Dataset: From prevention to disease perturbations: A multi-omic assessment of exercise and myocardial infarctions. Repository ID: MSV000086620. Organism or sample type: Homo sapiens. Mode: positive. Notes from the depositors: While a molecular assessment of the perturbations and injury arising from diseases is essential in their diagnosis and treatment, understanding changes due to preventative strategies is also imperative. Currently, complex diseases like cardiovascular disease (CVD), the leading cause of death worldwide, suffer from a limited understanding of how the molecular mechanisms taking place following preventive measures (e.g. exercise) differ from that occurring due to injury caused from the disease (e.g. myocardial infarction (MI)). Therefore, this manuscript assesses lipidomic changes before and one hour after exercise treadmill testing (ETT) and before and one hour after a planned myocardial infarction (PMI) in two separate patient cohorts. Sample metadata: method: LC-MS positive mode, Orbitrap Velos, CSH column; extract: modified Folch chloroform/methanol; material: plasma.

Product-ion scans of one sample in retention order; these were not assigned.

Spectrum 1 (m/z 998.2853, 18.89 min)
MZ 355.0696 INT 999
MZ 341.0172 INT 602
MZ 281.0508 INT 427
MZ 285.0092 INT 331
MZ 266.9986 INT 295
MZ 359.0281 INT 252
MZ 299.0614 INT 200
MZ 149.0446 INT 145
MZ 429.0875 INT 117
MZ 223.0636 INT 111
MZ 225.0425 INT 97
MZ 147.0655 INT 86
MZ 221.0842 INT 74
MZ 207.0318 INT 72
MZ 415.0362 INT 70
MZ 371.1020 INT 43
MZ 344.9749 INT 28
MZ 326.9668 INT 28
MZ 324.9852 INT 24
MZ 268.9770 INT 21
MZ 209.0114 INT 19
MZ 265.0210 INT 18

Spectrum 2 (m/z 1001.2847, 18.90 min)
MZ 966.1891 INT 999
MZ 965.2771 INT 325
MZ 431.0922 INT 283
MZ 505.0480 INT 270
MZ 429.0442 INT 266
MZ 430.0230 INT 225
MZ 355.0852 INT 219
MZ 504.0897 INT 219
MZ 356.0540 INT 190
MZ 506.1579 INT 186
MZ 503.0588 INT 175
MZ 432.1338 INT 169
MZ 370.9751 INT 138
MZ 357.0402 INT 135
MZ 281.0077 INT 132
MZ 372.0759 INT 110
MZ 445.1637 INT 100
MZ 283.0301 INT 95
MZ 373.1428 INT 89
MZ 282.0908 INT 88
MZ 446.1779 INT 78
MZ 341.0203 INT 78

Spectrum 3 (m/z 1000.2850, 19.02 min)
MZ 965.2498 INT 999
MZ 429.0878 INT 448
MZ 964.5166 INT 395
MZ 505.1203 INT 360
MZ 431.1562 INT 325
MZ 355.0565 INT 306
MZ 503.0983 INT 266
MZ 281.0247 INT 209
MZ 430.1087 INT 205
MZ 504.1696 INT 182
MZ 371.0660 INT 172
MZ 356.0911 INT 161
MZ 357.0616 INT 148
MZ 340.9387 INT 123
MZ 373.1134 INT 87
MZ 445.1581 INT 83
MZ 372.1235 INT 77
MZ 447.1782 INT 74
MZ 446.1309 INT 67
MZ 267.0157 INT 66
MZ 281.9893 INT 59
MZ 342.9965 INT 59

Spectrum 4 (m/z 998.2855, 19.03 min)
MZ 355.0698 INT 999
MZ 341.0174 INT 631
MZ 281.0510 INT 440
MZ 285.0093 INT 351
MZ 266.9986 INT 306
MZ 359.0285 INT 258
MZ 299.0619 INT 178
MZ 149.0448 INT 136
MZ 225.0428 INT 102
MZ 429.0894 INT 101
MZ 223.0637 INT 99
MZ 207.0326 INT 87
MZ 147.0661 INT 81
MZ 221.0843 INT 80
MZ 415.0371 INT 57
MZ 326.9657 INT 44
MZ 371.1017 INT 39
MZ 324.9839 INT 30
MZ 344.9764 INT 22
MZ 209.0096 INT 18
MZ 359.7334 INT 18
MZ 499.4369 INT 17

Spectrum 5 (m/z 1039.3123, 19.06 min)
MZ 806.7134 INT 999
MZ 1021.1905 INT 563
MZ 1003.8705 INT 507
MZ 753.6873 INT 470
MZ 950.9246 INT 449
MZ 979.7466 INT 409
MZ 784.6604 INT 384
MZ 1002.6877 INT 379
MZ 990.3738 INT 361
MZ 785.8190 INT 347
MZ 532.5391 INT 305
MZ 978.8489 INT 302
MZ 916.0353 INT 284
MZ 780.8032 INT 265
MZ 904.4162 INT 253
MZ 700.0347 INT 252
MZ 759.0269 INT 249
MZ 255.2589 INT 241
MZ 1021.8315 INT 234
MZ 623.6119 INT 226
MZ 813.6120 INT 210
MZ 579.0826 INT 208

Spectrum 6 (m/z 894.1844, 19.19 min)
MZ 859.1302 INT 999
MZ 877.1203 INT 365
MZ 845.0784 INT 354
MZ 861.1504 INT 116
MZ 757.0491 INT 99
MZ 857.8249 INT 28
MZ 860.5142 INT 24
MZ 771.1143 INT 23
MZ 683.0972 INT 22
MZ 875.8216 INT 19
MZ 877.9063 INT 16
MZ 808.6202 INT 12
MZ 623.0903 INT 12
MZ 668.9758 INT 11

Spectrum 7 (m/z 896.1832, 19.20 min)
MZ 670.9541 INT 999
MZ 149.0446 INT 668
MZ 596.9335 INT 462
MZ 147.0656 INT 362
MZ 536.9682 INT 292
MZ 221.0835 INT 277
MZ 462.9464 INT 186
MZ 669.9539 INT 167
MZ 668.9586 INT 143
MZ 281.0520 INT 125
MZ 534.9667 INT 121
MZ 595.9340 INT 112
MZ 400.9819 INT 109
MZ 535.9744 INT 102
MZ 460.9507 INT 99
MZ 594.9363 INT 93
MZ 283.0495 INT 77
MZ 207.0304 INT 74
MZ 430.2219 INT 65
MZ 282.0546 INT 61
MZ 225.0437 INT 59
MZ 184.0674 INT 54

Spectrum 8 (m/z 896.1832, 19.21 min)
MZ 861.1528 INT 999
MZ 878.9943 INT 516
MZ 846.9823 INT 414
MZ 860.5321 INT 161
MZ 862.9878 INT 157
MZ 758.9890 INT 97
MZ 684.9858 INT 27
MZ 758.0739 INT 22
MZ 773.0663 INT 22
MZ 879.8414 INT 20
MZ 859.2528 INT 12

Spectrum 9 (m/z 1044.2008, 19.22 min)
MZ 993.2267 INT 999
MZ 1009.0725 INT 396
MZ 992.5929 INT 216
MZ 905.0718 INT 132
MZ 831.1581 INT 29
MZ 979.1587 INT 24
MZ 1011.1215 INT 24
MZ 1027.1764 INT 20
MZ 1007.7017 INT 20
MZ 1009.8849 INT 20
MZ 994.3044 INT 15
MZ 817.0970 INT 13
MZ 919.2363 INT 10

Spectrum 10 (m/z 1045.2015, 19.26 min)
MZ 995.2137 INT 999
MZ 1011.1026 INT 461
MZ 994.4965 INT 194
MZ 907.0449 INT 129
MZ 1010.1553 INT 68
MZ 1011.9557 INT 37
MZ 981.2703 INT 25
MZ 1013.0381 INT 25
MZ 905.5112 INT 24
MZ 893.1814 INT 18
MZ 1029.3087 INT 17
MZ 685.4911 INT 14

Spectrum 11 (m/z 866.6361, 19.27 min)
MZ 808.6498 INT 999
MZ 806.6619 INT 295
MZ 817.0706 INT 148
MZ 528.2925 INT 106
MZ 610.3593 INT 75
MZ 355.0969 INT 51
MZ 807.5172 INT 49
MZ 778.1955 INT 49
MZ 815.9790 INT 44
MZ 505.1602 INT 43
MZ 357.2099 INT 43
MZ 866.6484 INT 42
MZ 356.0737 INT 42
MZ 831.4636 INT 42
MZ 503.2327 INT 40
MZ 521.0997 INT 33
MZ 579.1627 INT 32
MZ 850.0528 INT 29
MZ 502.5647 INT 29
MZ 578.1086 INT 26
MZ 601.6540 INT 26
MZ 429.2427 INT 25

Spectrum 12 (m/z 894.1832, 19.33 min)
MZ 877.2328 INT 999
MZ 787.0795 INT 649
MZ 771.1071 INT 453
MZ 876.6132 INT 418
MZ 859.1721 INT 371
MZ 845.1265 INT 243
MZ 861.1279 INT 98
MZ 875.4424 INT 54
MZ 757.0717 INT 51
MZ 878.2495 INT 33
MZ 683.0977 INT 21
MZ 787.6994 INT 21
MZ 789.2787 INT 19
MZ 623.1861 INT 18
MZ 788.3866 INT 16
MZ 808.6512 INT 16
